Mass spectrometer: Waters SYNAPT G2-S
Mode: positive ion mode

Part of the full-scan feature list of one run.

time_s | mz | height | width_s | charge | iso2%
1187 | 279.095 | 4.8e2 | 8 | - | -
1190 | 436.942 | 5.6e2 | 36 | - | -
1191 | 537.168 | 7.7e2 | 8 | - | -
1191 | 104.992 | 4.7e2 | 9 | - | -
1192 | 262.981 | 5.6e2 | 39 | - | -
1195 | 570.597 | 6.0e2 | 14 | - | -
1196 | 376.932 | 4.7e2 | 42 | - | -
1200 | 414.953 | 5.8e2 | 45 | - | -
1201 | 360.957 | 5.0e2 | 16 | - | -
1202 | 836.242 | 5.9e2 | 29 | 1 | -
1203 | 631.115 | 4.5e2 | 11 | - | -
1204 | 257.968 | 6.6e2 | 25 | - | -
1206 | 782.148 | 5.7e2 | 28 | - | -
1208 | 779.155 | 1.4e3 | 9 | - | -
1208 | 260.958 | 4.6e2 | 31 | - | -
1211 | 802.253 | 4.9e2 | 13 | - | -
1213 | 338.967 | 1.1e3 | 114 | - | -
1220 | 279.096 | 4.8e2 | 10 | - | -
1223 | 612.191 | 6.5e2 | 12 | - | -
1226 | 214.954 | 6.7e2 | 35 | - | -
1232 | 707.130 | 9.2e2 | 74 | - | -
1236 | 241.272 | 8.6e2 | 59 | - | -
1244 | 800.254 | 1.3e3 | 8 | - | -
1246 | 782.142 | 5.8e2 | 12 | - | -
1247 | 801.255 | 6.9e2 | 21 | - | -
1251 | 414.954 | 4.8e2 | 32 | - | -
1252 | 257.967 | 5.9e2 | 24 | - | -
1253 | 689.195 | 4.4e2 | 15 | - | -
1259 | 782.150 | 6.9e2 | 17 | - | -
1265 | 537.166 | 7.2e2 | 28 | - | -
1268 | 530.528 | 4.4e2 | 28 | - | -
1272 | 389.396 | 4.9e2 | 14 | - | -
1273 | 708.131 | 4.8e2 | 37 | - | -
1274 | 800.247 | 1.5e3 | 54 | - | -
1274 | 785.229 | 4.7e2 | 20 | - | -
1279 | 214.954 | 4.7e2 | 28 | - | -
1285 | 570.595 | 5.6e2 | 49 | - | -
1288 | 803.246 | 4.4e2 | 11 | - | -
1295 | 188.176 | 5.7e2 | 72 | - | -
1300 | 802.244 | 5.4e2 | 19 | - | -
1304 | 779.158 | 6.8e2 | 14 | - | -
1313 | 631.112 | 4.7e2 | 13 | - | -
1314 | 705.130 | 1.6e3 | 186 | - | -
1314 | 782.154 | 4.5e2 | 14 | - | -
1315 | 538.163 | 5.5e2 | 23 | 1 | -
1317 | 613.186 | 5.2e2 | 6 | - | -
1318 | 836.235 | 6.8e2 | 42 | - | -
1322 | 780.149 | 1.2e3 | 79 | - | -
1324 | 762.209 | 5.9e2 | 7 | - | -
1325 | 688.190 | 5.1e2 | 15 | - | -
1330 | 415.036 | 4.9e2 | 22 | - | -
1330 | 528.511 | 4.5e2 | 40 | - | -
1331 | 782.145 | 6.0e2 | 31 | 1 | 31
1336 | 530.528 | 4.6e2 | 46 | - | -
1340 | 613.186 | 7.4e2 | 10 | - | -
1341 | 570.596 | 6.2e2 | 16 | 1 | -
1349 | 802.244 | 5.9e2 | 35 | - | -
1354 | 614.182 | 4.9e2 | 8 | - | -
1360 | 402.408 | 4.9e2 | 87 | - | -
1362 | 522.596 | 4.5e2 | 39 | - | -
1364 | 836.237 | 6.8e2 | 19 | 1 | -
1364 | 401.216 | 4.9e2 | 14 | - | -
1365 | 835.224 | 4.6e2 | 5 | - | -
1366 | 762.217 | 9.2e2 | 93 | - | -
1367 | 708.131 | 4.9e2 | 28 | - | -
1374 | 528.511 | 5.4e2 | 6 | - | -
1377 | 802.256 | 5.1e2 | 6 | - | -
1384 | 801.244 | 1.1e3 | 51 | - | -
1385 | 762.214 | 7.4e2 | 25 | - | -
1386 | 707.121 | 6.6e2 | 5 | - | -
1387 | 258.278 | 4.8e2 | 15 | - | -
1387 | 836.245 | 4.5e2 | 6 | - | -
1389 | 781.154 | 8.2e2 | 13 | - | -
1389 | 802.252 | 6.2e2 | 15 | - | -
1391 | 707.129 | 9.6e2 | 98 | - | -
1395 | 139.915 | 5.6e2 | 39 | - | -
1395 | 708.129 | 5.0e2 | 35 | - | -
1396 | 781.148 | 1.0e3 | 82 | 1 | -
1399 | 360.957 | 5.8e2 | 14 | - | -
1406 | 612.171 | 5.4e2 | 7 | - | -
1407 | 516.540 | 6.9e2 | 35 | - | -
1412 | 835.242 | 1.0e3 | 13 | - | -
1413 | 537.164 | 8.2e2 | 88 | - | -
1426 | 516.542 | 5.6e2 | 12 | - | -
1435 | 780.153 | 7.9e2 | 9 | - | -
1435 | 835.246 | 6.7e2 | 15 | - | -
1438 | 708.128 | 4.9e2 | 33 | - | -
1439 | 439.174 | 7.7e2 | 14 | - | -
1440 | 800.249 | 1.4e3 | 32 | - | -
1441 | 335.340 | 4.7e2 | 19 | - | -
1442 | 551.634 | 6.4e2 | 13 | - | -
1446 | 782.143 | 5.9e2 | 12 | - | -
1446 | 570.595 | 4.9e2 | 46 | - | -
1449 | 182.190 | 5.3e2 | 4 | - | -
1457 | 516.539 | 6.0e2 | 46 | - | -
1458 | 780.149 | 1.1e3 | 67 | - | -
1459 | 706.121 | 4.7e2 | 6 | - | -
1460 | 688.199 | 7.4e2 | 49 | - | -
1460 | 570.600 | 4.5e2 | 13 | 1 | -
1465 | 401.216 | 5.0e2 | 17 | - | -
1466 | 780.142 | 5.4e2 | 10 | - | -
1467 | 836.239 | 6.2e2 | 10 | - | -
1467 | 688.204 | 4.7e2 | 6 | - | -
1471 | 537.169 | 5.4e2 | 11 | - | -
1478 | 802.251 | 5.1e2 | 16 | - | -
1479 | 706.127 | 1.1e3 | 7 | - | -
